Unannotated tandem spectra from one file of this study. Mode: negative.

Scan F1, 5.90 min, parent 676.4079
676.408 100

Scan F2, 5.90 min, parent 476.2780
476.279 57
279.233 100

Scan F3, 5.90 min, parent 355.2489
355.249 100

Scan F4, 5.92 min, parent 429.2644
429.264 100

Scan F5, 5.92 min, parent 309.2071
309.207 100

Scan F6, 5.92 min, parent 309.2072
309.206 100
291.197 54

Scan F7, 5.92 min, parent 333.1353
333.135 100

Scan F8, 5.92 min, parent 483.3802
483.380 100

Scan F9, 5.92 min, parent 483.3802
423.359 26
379.369 2
378.301 3
355.235 2
341.220 100
323.209 10
285.193 5
267.183 6
228.172 11
210.161 8
193.135 9
167.119 3
129.067 5

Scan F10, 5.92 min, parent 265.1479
265.148 100

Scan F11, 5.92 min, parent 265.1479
265.148 100
96.960 32

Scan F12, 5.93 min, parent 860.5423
860.542 100

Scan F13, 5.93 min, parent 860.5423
860.544 9
265.148 100
96.960 11

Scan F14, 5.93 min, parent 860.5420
860.544 8
265.148 100
96.960 12

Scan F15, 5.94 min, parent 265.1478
265.148 100
96.960 26

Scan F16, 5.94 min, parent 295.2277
295.228 100

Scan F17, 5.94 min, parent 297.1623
297.162 100

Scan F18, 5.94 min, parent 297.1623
297.163 100
62.964 57

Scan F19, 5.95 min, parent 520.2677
520.268 100

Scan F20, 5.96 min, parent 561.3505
561.351 100

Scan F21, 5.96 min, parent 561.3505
498.355 100
130.088 16
61.988 12

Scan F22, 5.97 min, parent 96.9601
96.960 100
89.024 24

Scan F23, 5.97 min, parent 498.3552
498.355 100
323.223 1

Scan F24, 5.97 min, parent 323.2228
323.223 100

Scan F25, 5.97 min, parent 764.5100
764.512 8
265.148 100
96.960 9

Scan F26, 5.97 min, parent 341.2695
341.270 100

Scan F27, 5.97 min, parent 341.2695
341.270 100
311.259 16

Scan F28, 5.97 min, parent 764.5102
764.510 100

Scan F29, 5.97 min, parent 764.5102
764.512 9
265.148 100
96.960 10

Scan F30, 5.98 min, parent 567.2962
567.296 100

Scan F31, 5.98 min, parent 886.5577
886.558 100

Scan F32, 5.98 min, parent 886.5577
886.560 9
265.148 100
96.960 12

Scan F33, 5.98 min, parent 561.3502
498.355 100
130.087 16
61.988 9

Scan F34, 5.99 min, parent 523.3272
523.327 100

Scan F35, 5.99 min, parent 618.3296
618.330 100
179.119 15

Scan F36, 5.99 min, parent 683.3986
671.398 2
656.380 3
654.408 3
646.377 2
645.383 2
644.379 7
618.330 2
608.403 3
567.296 5
561.350 2
536.328 3
535.334 3
534.331 9
523.327 3
502.179 8
501.176 28
500.361 5
499.358 30
498.355 100
477.281 4
476.278 15
457.187 2
455.171 3
112.986 2

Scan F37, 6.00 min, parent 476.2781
476.278 100
475.271 1

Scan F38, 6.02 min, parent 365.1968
365.197 100

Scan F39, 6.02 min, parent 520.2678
520.264 70
433.236 36
152.996 100
78.959 14

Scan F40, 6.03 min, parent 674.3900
674.390 100

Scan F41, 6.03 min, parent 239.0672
239.067 100

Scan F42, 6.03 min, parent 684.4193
684.419 100

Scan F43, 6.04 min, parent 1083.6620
564.331 98
504.310 100
279.233 92

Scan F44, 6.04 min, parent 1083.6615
1083.662 2
638.413 5
566.336 7
565.334 30
564.331 100
504.309 5

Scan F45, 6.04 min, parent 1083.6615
504.310 100
279.233 58

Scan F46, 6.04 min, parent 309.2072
309.207 100
265.217 35

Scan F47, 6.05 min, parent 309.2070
309.207 100
265.217 42

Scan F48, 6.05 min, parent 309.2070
309.207 100

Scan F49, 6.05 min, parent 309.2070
309.207 100
265.217 37

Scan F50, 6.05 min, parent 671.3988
671.399 14
660.393 4
659.401 4
658.398 12
656.414 5
655.412 25
654.409 68
648.382 2
647.380 12
646.378 34
645.383 35
644.380 100

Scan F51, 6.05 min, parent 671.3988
671.400 25
608.404 3
61.988 100
